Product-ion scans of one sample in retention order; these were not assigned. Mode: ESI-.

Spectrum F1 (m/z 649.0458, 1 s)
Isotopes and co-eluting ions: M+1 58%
52.994[1%]
65.055[2%]
73.035[1%]
85.002[1%]
213.014[3%]
215.200[19%]
230.869[1%]
347.014[2%]
387.023[2%]
435.022[21%]
580.051[2%]
599.151[1%]
629.042[3%]
649.046[100%]

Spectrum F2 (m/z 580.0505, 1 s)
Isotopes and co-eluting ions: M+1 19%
60.917[2%]
141.175[1%]
165.137[1%]
343.117[1%]
347.031[1%]
367.036[9%]
443.059[1%]
491.049[2%]
559.036[1%]
560.043[2%]
580.050[100%]

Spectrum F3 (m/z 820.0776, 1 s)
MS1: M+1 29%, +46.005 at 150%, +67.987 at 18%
218.949[75%]
229.000[14%]
277.345[15%]
301.702[18%]
435.017[15%]
820.069[100%]

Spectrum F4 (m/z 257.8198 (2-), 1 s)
203.833[1%]
218.126[3%]
219.845[45%]
221.842[100%]
257.820[2%]

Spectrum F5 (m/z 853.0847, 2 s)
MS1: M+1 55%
123.149[9%]
205.090[10%]
213.013[11%]
301.704[19%]
480.696[10%]
628.459[10%]
853.087[100%]

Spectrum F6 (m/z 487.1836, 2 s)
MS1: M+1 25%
56.040[3%]
60.917[7%]
73.040[65%]
85.040[8%]
124.147[3%]
173.058[8%]
209.975[4%]
259.107[100%]
301.705[8%]
313.115[4%]
324.321[4%]
349.956[4%]
371.740[4%]
487.184[55%]

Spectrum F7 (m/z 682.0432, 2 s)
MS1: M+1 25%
60.921[8%]
70.042[4%]
92.995[6%]
143.011[22%]
178.065[4%]
213.014[42%]
215.074[70%]
239.011[7%]
320.162[4%]
453.033[100%]
563.650[4%]
650.050[7%]
682.042[51%]

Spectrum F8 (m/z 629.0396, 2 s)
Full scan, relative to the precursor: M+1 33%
61.078[1%]
154.910[2%]
218.180[9%]
226.136[2%]
227.150[1%]
521.023[2%]
629.039[100%]

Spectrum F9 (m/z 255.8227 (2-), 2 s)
201.834[2%]
217.850[2%]
218.169[2%]
219.845[100%]
255.822[2%]

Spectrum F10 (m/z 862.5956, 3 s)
60.914[100%]
61.064[43%]
75.046[39%]
155.160[37%]
213.015[85%]
216.184[49%]
393.329[54%]
404.040[45%]
519.307[51%]
701.641[69%]

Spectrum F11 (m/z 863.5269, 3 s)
81.947[27%]
152.809[27%]
205.061[28%]
213.015[92%]
219.006[65%]
219.031[100%]
293.255[26%]
435.025[33%]
777.647[33%]
835.440[36%]

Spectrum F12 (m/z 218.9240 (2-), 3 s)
61.987[28%]
127.869[27%]
128.870[25%]
129.867[59%]
160.842[59%]
170.988[25%]
174.990[100%]
175.037[25%]
184.877[29%]
198.982[25%]
201.834[81%]
202.887[28%]
215.779[40%]
215.805[79%]

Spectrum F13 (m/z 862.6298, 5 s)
60.915[83%]
60.918[65%]
105.070[43%]
161.907[53%]
213.015[100%]
301.709[84%]
347.012[49%]
374.185[45%]
541.467[47%]
588.191[49%]
644.220[49%]
702.293[76%]

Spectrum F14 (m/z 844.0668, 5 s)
60.923[67%]
277.247[29%]
301.709[100%]
711.007[60%]
711.149[48%]

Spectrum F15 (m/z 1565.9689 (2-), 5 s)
115.554[26%]
147.369[28%]
160.744[29%]
239.610[28%]
301.659[100%]
702.208[51%]

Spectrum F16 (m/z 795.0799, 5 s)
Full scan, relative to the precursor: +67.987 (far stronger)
125.888[10%]
215.964[100%]
215.989[17%]
294.286[10%]
310.307[9%]
336.107[11%]
465.481[11%]
640.794[12%]
795.078[37%]

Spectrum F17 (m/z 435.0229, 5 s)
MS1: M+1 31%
63.070[1%]
215.961[7%]
291.170[1%]
298.156[1%]
301.702[1%]
327.005[2%]
347.011[2%]
367.024[1%]
415.018[2%]
416.486[1%]
435.023[100%]

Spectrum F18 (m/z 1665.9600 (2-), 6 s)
118.940[22%]
219.332[100%]
349.501[21%]
976.340[27%]

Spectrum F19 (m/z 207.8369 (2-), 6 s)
99.925[2%]
118.992[2%]
125.873[55%]
127.870[100%]
157.863[13%]
159.860[23%]
161.885[2%]
162.839[43%]
162.982[2%]
163.847[38%]
163.986[3%]
176.859[2%]
207.839[5%]
217.407[3%]

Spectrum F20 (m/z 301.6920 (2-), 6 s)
59.596[14%]
60.554[19%]
136.324[16%]
143.992[15%]
145.203[13%]
151.840[14%]
219.395[57%]
221.842[44%]
223.840[23%]
256.476[17%]
262.883[20%]
263.890[100%]
265.888[54%]
293.448[15%]

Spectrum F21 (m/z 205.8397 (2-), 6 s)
118.992[1%]
123.877[2%]
125.872[100%]
157.863[26%]
160.842[30%]
161.850[29%]
162.982[2%]
174.861[1%]
205.841[3%]
215.282[5%]

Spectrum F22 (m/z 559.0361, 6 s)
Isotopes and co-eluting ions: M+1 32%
65.045[2%]
215.273[29%]
229.795[2%]
360.279[3%]
559.036[100%]

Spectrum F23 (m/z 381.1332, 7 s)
60.922[8%]
87.991[3%]
96.959[6%]
154.053[11%]
208.075[9%]
240.066[9%]
340.984[4%]
381.135[100%]

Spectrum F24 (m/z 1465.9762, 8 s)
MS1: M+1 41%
157.171[27%]
278.000[24%]
301.707[100%]
503.329[24%]
586.063[24%]
673.654[25%]
709.130[24%]
709.326[53%]
834.666[24%]
894.287[23%]

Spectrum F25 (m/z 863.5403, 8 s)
213.015[62%]
219.099[100%]
646.356[26%]

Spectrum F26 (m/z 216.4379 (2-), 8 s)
61.987[4%]
125.872[100%]
126.872[2%]
126.881[7%]
140.899[1%]
145.026[5%]
156.895[3%]
157.863[27%]
170.870[4%]
170.887[2%]
172.992[13%]
173.058[1%]
184.858[2%]
219.085[3%]

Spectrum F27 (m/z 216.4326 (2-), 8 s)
61.987[3%]
80.916[2%]
122.893[1%]
125.872[100%]
126.872[2%]
126.881[7%]
145.026[5%]
157.863[25%]
170.871[3%]
170.886[1%]
172.993[8%]
184.860[1%]
219.067[1%]
219.092[2%]

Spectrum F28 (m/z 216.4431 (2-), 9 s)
61.987[4%]
125.872[100%]
126.872[3%]
126.881[7%]
140.899[2%]
145.026[6%]
155.887[2%]
156.894[3%]
157.863[30%]
170.870[4%]
170.886[2%]
172.992[12%]
184.858[3%]
219.114[3%]

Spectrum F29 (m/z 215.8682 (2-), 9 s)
61.987[1%]
122.893[2%]
125.872[100%]
126.880[8%]
157.863[29%]
170.870[4%]
219.025[2%]

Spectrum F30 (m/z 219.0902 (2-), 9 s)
61.987[22%]
127.869[30%]
128.870[21%]
129.867[72%]
159.893[19%]
160.842[75%]
174.989[76%]
184.875[41%]
198.982[27%]
201.835[100%]
201.879[33%]
202.887[32%]
217.511[25%]
217.538[32%]

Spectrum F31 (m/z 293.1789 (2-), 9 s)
53.189[1%]
57.931[1%]
60.571[2%]
96.959[48%]
106.153[1%]
149.577[1%]
162.838[2%]
164.835[2%]
181.452[1%]
218.710[6%]
252.989[2%]
272.998[2%]
293.180[100%]

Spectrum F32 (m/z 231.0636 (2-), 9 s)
99.925[9%]
127.870[20%]
140.960[15%]
147.061[8%]
156.955[19%]
159.042[48%]
167.068[26%]
175.941[11%]
181.897[11%]
184.950[85%]
187.073[9%]
187.941[8%]
218.715[13%]
231.064[100%]

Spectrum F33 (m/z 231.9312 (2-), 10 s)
84.938[18%]
99.925[55%]
100.933[21%]
115.920[36%]
116.928[33%]
127.870[100%]
143.951[25%]
159.859[26%]
175.941[56%]
181.897[49%]
186.934[31%]
187.942[44%]
204.884[23%]
219.480[21%]

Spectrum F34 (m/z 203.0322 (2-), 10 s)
123.877[6%]
143.865[1%]
154.992[1%]
155.867[1%]
158.846[2%]
159.042[100%]
159.854[2%]
160.046[3%]
160.892[3%]
166.833[4%]
182.987[2%]
184.876[1%]
203.032[32%]
221.843[4%]

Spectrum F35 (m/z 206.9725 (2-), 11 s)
75.002[6%]
118.992[50%]
125.872[33%]
126.873[4%]
127.869[61%]
157.862[8%]
159.860[13%]
162.838[22%]
162.982[100%]
163.846[24%]
164.895[2%]
174.861[6%]
206.972[26%]
218.775[3%]

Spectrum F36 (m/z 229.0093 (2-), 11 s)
80.916[36%]
99.925[4%]
100.925[3%]
125.872[11%]
157.863[2%]
181.897[8%]
182.955[3%]
185.059[2%]
188.997[2%]
202.887[3%]
204.885[2%]
209.004[2%]
218.092[4%]
229.010[100%]

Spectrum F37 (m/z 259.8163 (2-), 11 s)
52.460[1%]
55.574[1%]
59.024[1%]
141.955[1%]
184.875[1%]
192.989[1%]
195.893[1%]
199.037[1%]
203.833[1%]
217.850[3%]
218.092[6%]
221.842[100%]
223.839[63%]
259.817[3%]

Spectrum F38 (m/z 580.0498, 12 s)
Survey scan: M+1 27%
60.916[2%]
60.919[1%]
67.028[1%]
77.988[1%]
162.097[1%]
177.128[1%]
367.036[9%]
491.046[2%]
511.049[1%]
559.034[2%]
560.044[3%]
580.050[100%]

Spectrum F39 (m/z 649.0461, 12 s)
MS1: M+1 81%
213.015[2%]
218.990[3%]
219.015[3%]
296.694[1%]
347.012[2%]
367.018[2%]
387.021[2%]
435.022[17%]
580.046[2%]
629.038[3%]
649.046[100%]

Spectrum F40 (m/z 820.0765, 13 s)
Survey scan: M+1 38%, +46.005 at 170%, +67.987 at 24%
60.915[20%]
60.918[28%]
375.294[16%]
701.147[15%]
732.231[13%]
820.079[100%]

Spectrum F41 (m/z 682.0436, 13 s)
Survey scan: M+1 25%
73.107[3%]
78.910[3%]
92.995[5%]
143.011[17%]
177.185[4%]
213.014[30%]
229.009[5%]
239.012[8%]
453.033[100%]
650.049[8%]
682.043[53%]

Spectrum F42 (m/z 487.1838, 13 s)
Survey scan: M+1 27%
73.040[66%]
85.040[7%]
173.058[11%]
218.188[18%]
259.107[100%]
370.024[4%]
402.776[4%]
487.182[64%]

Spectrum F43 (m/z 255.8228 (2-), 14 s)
201.834[1%]
217.849[2%]
219.845[100%]
255.822[2%]

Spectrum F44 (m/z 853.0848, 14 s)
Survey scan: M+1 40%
60.913[53%]
110.047[18%]
366.392[22%]
701.735[25%]
793.425[21%]
853.087[100%]

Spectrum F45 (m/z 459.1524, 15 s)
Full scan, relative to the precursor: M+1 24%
64.883[2%]
91.871[2%]
201.170[2%]
219.129[8%]
245.091[100%]
292.726[2%]
438.987[2%]
459.152[27%]

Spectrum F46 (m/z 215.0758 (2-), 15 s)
122.893[6%]
125.872[100%]
126.880[7%]
128.995[2%]
157.863[29%]
159.043[1%]
166.992[2%]
170.870[4%]
182.859[2%]
186.898[4%]
194.988[4%]
195.006[1%]
219.099[1%]
219.134[1%]

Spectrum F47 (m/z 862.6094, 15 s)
104.018[20%]
213.015[46%]
219.131[100%]
330.263[25%]
665.449[26%]
725.423[23%]

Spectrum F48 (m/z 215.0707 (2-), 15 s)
61.987[1%]
122.893[8%]
125.872[100%]
126.880[8%]
157.863[28%]
159.042[2%]
166.992[2%]
170.870[4%]
182.860[2%]
186.897[6%]
194.988[2%]
215.069[1%]
219.117[3%]

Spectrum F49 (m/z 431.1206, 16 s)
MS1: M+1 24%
57.008[5%]
60.915[6%]
60.918[4%]
143.050[7%]
160.842[4%]
162.837[4%]
171.056[6%]
173.058[40%]
187.097[5%]
199.037[64%]
231.010[4%]
231.075[100%]
411.005[13%]
431.114[20%]

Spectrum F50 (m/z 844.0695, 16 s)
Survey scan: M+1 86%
60.915[100%]
60.923[41%]
208.915[43%]
219.177[46%]
702.575[67%]
844.063[50%]

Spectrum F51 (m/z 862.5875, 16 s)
60.915[74%]
60.918[85%]
213.014[100%]
332.759[44%]
375.666[39%]
702.258[77%]
763.652[40%]
816.733[42%]

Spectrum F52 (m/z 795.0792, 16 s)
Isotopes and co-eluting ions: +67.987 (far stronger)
82.950[9%]
213.016[14%]
215.963[100%]
387.787[10%]
795.077[34%]

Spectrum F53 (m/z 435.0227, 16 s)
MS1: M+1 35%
93.938[1%]
195.967[1%]
215.966[6%]
304.206[1%]
317.922[1%]
327.007[2%]
347.012[2%]
367.020[1%]
374.985[1%]
395.009[1%]
415.016[2%]
435.023[100%]

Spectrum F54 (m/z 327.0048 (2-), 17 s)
79.695[2%]
83.112[2%]
111.150[2%]
178.993[2%]
219.338[7%]
277.010[2%]
286.992[11%]
307.000[23%]
327.006[100%]

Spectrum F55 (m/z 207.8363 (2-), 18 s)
118.992[1%]
119.996[1%]
125.872[51%]
127.870[100%]
157.863[13%]
159.860[24%]
161.885[1%]
162.839[42%]
162.982[1%]
163.846[38%]
163.986[3%]
176.859[1%]
207.839[5%]
219.328[2%]

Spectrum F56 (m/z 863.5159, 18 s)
63.002[36%]
88.937[34%]
213.015[100%]
369.345[38%]

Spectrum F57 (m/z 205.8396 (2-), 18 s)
118.992[1%]
123.877[2%]
125.872[100%]
157.863[27%]
160.842[28%]
161.849[26%]
162.983[3%]
205.840[4%]
219.075[1%]

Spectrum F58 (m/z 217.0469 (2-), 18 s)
61.987[5%]
124.890[2%]
125.873[8%]
126.873[6%]
127.869[100%]
128.877[6%]
145.026[9%]
159.860[27%]
170.887[3%]
172.867[4%]
172.993[17%]
181.897[5%]
217.047[5%]
219.060[5%]

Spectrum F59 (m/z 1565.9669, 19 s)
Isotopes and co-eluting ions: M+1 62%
219.011[100%]
219.037[83%]
255.150[38%]
262.255[39%]
301.701[42%]
522.276[55%]
809.980[39%]
951.253[43%]

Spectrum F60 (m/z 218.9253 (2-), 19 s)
61.987[27%]
127.869[30%]
128.869[21%]
129.867[81%]
160.842[76%]
161.857[20%]
174.990[100%]
175.037[21%]
184.876[37%]
198.982[35%]
199.000[22%]
201.835[87%]
201.879[31%]
202.887[33%]

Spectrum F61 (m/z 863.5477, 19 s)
128.838[50%]
205.193[46%]
213.015[100%]

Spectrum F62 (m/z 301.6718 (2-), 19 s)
60.920[21%]
60.923[24%]
112.984[12%]
127.869[16%]
176.121[13%]
221.843[50%]
223.839[21%]
232.984[13%]
248.866[33%]
262.882[33%]
263.890[100%]
264.882[16%]
265.887[68%]
280.983[15%]

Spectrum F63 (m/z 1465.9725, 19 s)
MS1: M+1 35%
108.932[21%]
137.016[26%]
201.213[24%]
301.708[100%]
430.309[26%]
528.928[24%]
709.143[82%]
838.749[25%]
1125.177[32%]

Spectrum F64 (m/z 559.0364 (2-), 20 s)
54.800[2%]
58.109[2%]
60.574[3%]
76.538[2%]
84.947[2%]
87.255[2%]
145.555[2%]
218.722[11%]
301.403[2%]
334.512[2%]
519.017[2%]
539.030[3%]
559.036[100%]

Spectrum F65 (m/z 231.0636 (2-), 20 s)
99.925[9%]
115.920[9%]
127.870[22%]
140.960[17%]
156.955[21%]
159.042[44%]
167.068[26%]
175.941[11%]
181.897[14%]
184.950[96%]
187.073[10%]
187.942[11%]
219.132[9%]
231.064[100%]

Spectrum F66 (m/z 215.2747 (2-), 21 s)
61.987[1%]
122.893[4%]
125.872[100%]
126.880[8%]
157.863[29%]
166.992[2%]
170.870[4%]
182.859[2%]
186.898[2%]
194.987[3%]
219.108[2%]

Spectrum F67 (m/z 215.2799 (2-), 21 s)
122.893[4%]
125.872[100%]
126.880[8%]
157.863[26%]
166.992[2%]
170.871[4%]
182.860[1%]
186.898[2%]
194.987[2%]
217.516[2%]

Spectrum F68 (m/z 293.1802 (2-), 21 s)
60.618[2%]
79.816[1%]
96.959[49%]
103.919[2%]
120.888[1%]
164.835[2%]
166.998[2%]
197.001[1%]
217.517[11%]
244.984[2%]
252.990[2%]
272.997[3%]
293.180[100%]

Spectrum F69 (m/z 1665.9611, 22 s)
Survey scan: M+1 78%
121.405[15%]
218.063[100%]
264.175[16%]
889.107[20%]
918.450[17%]
1015.211[18%]

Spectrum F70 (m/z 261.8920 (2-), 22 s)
160.842[17%]
202.887[9%]
210.893[8%]
218.065[5%]
219.845[100%]
220.854[7%]
223.839[58%]
224.909[7%]
225.837[10%]
228.903[23%]
242.920[21%]
246.869[41%]
261.893[55%]
279.856[14%]

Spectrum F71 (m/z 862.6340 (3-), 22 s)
219.015[100%]

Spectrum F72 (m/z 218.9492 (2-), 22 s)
61.987[21%]
127.870[43%]
128.870[24%]
129.867[100%]
160.842[84%]
161.857[31%]
170.987[25%]
174.989[82%]
184.876[25%]
198.982[26%]
198.999[23%]
201.835[58%]
201.879[31%]
202.887[31%]

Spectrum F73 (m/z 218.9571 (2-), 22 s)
61.987[24%]
127.869[48%]
128.870[46%]
129.867[100%]
160.841[69%]
161.857[29%]
174.989[100%]
175.037[23%]
184.877[25%]
198.981[34%]
199.000[27%]
201.835[62%]
201.880[24%]
202.887[26%]

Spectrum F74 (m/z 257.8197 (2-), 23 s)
203.832[2%]
215.192[3%]
215.219[2%]
219.845[48%]
221.843[100%]
257.820[2%]

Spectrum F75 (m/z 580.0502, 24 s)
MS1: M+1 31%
121.930[1%]
175.941[1%]
193.976[1%]
195.074[1%]
353.124[1%]
367.036[9%]
418.999[1%]
491.039[1%]
559.038[1%]
560.045[2%]
580.050[100%]

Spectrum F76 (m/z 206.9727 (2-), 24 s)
75.002[5%]
106.992[1%]
118.992[52%]
125.872[31%]
126.872[3%]
127.869[53%]
157.863[7%]
159.860[13%]
160.866[1%]
162.838[21%]
162.982[100%]
163.846[22%]
206.972[27%]
219.340[3%]

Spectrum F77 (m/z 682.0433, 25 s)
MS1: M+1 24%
92.995[4%]
118.045[4%]
143.011[19%]
213.015[37%]
218.178[25%]
229.011[4%]
249.796[4%]
411.351[4%]
452.971[3%]
453.033[100%]
650.052[10%]
682.044[41%]

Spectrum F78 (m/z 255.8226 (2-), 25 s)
201.834[2%]
215.629[2%]
217.850[2%]
219.845[100%]
255.822[2%]

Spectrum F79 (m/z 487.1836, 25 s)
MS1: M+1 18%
60.916[7%]
60.919[4%]
73.040[75%]
85.040[7%]
130.018[4%]
173.058[9%]
259.107[100%]
366.358[4%]
406.990[4%]
426.990[4%]
473.980[4%]
487.184[65%]

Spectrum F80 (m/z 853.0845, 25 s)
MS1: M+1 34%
60.918[34%]
76.941[15%]
88.863[15%]
187.111[17%]
213.015[20%]
263.306[18%]
534.698[18%]
701.637[24%]
853.094[100%]

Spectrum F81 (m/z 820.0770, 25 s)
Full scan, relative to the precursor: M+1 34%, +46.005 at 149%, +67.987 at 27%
60.911[15%]
60.914[36%]
114.128[14%]
273.935[13%]
448.833[14%]
453.212[15%]
511.194[13%]
564.149[14%]
701.592[25%]
768.872[15%]
820.075[100%]

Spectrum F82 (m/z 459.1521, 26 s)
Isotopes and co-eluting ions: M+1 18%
53.011[2%]
160.842[3%]
219.137[6%]
245.091[100%]
356.053[2%]
410.982[2%]
412.066[2%]
459.153[27%]

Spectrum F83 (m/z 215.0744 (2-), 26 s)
122.893[7%]
125.872[100%]
126.880[7%]
157.863[27%]
159.043[1%]
166.992[2%]
170.870[4%]
182.860[2%]
186.898[4%]
194.987[3%]
197.117[1%]
219.126[3%]

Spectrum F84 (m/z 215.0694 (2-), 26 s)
122.894[8%]
125.872[100%]
126.880[7%]
128.995[1%]
157.863[31%]
159.042[1%]
166.992[2%]
170.870[4%]
182.860[1%]
186.897[6%]
194.987[4%]
215.070[1%]
219.130[3%]

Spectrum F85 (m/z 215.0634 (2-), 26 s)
61.987[1%]
122.893[10%]
125.872[100%]
126.880[6%]
153.129[1%]
157.863[27%]
159.043[1%]
166.992[1%]
168.887[1%]
170.870[4%]
186.897[8%]
194.987[3%]
219.111[3%]

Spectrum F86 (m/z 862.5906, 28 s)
60.915[57%]
60.918[76%]
212.994[44%]
213.015[100%]
306.239[43%]
408.367[44%]
435.022[57%]
499.304[44%]
702.249[73%]
702.361[60%]

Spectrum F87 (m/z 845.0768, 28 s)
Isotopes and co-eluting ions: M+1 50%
219.003[47%]
219.028[100%]
318.275[27%]
467.322[33%]
845.074[58%]

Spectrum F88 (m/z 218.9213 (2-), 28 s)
60.731[27%]
61.987[23%]
127.869[41%]
128.870[29%]
129.867[94%]
160.842[72%]
174.990[100%]
184.876[30%]
198.982[32%]
199.000[24%]
201.834[69%]
201.879[30%]
202.887[31%]
215.986[89%]

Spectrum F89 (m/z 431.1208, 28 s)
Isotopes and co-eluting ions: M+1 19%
57.008[4%]
67.881[3%]
75.951[3%]
143.050[6%]
160.842[5%]
171.056[7%]
173.058[47%]
187.097[5%]
199.037[69%]
215.959[29%]
231.008[3%]
231.075[100%]
390.991[6%]
411.004[12%]

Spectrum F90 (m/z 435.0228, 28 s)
56.004[1%]
81.031[1%]
144.871[1%]
182.777[1%]
215.956[7%]
233.007[1%]
306.997[1%]
327.006[3%]
347.011[2%]
367.016[1%]
395.005[1%]
415.015[2%]
435.023[100%]

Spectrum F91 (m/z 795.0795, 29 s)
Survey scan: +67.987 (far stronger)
121.146[26%]
168.007[34%]
168.803[27%]
700.752[28%]
795.079[100%]

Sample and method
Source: Danio rerio
Instrument: Thermo Q Exactive HF-X Orbitrap
Genotype: tango2 mutant
Method: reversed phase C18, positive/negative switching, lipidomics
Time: 4 weeks
Material: muscle
Sample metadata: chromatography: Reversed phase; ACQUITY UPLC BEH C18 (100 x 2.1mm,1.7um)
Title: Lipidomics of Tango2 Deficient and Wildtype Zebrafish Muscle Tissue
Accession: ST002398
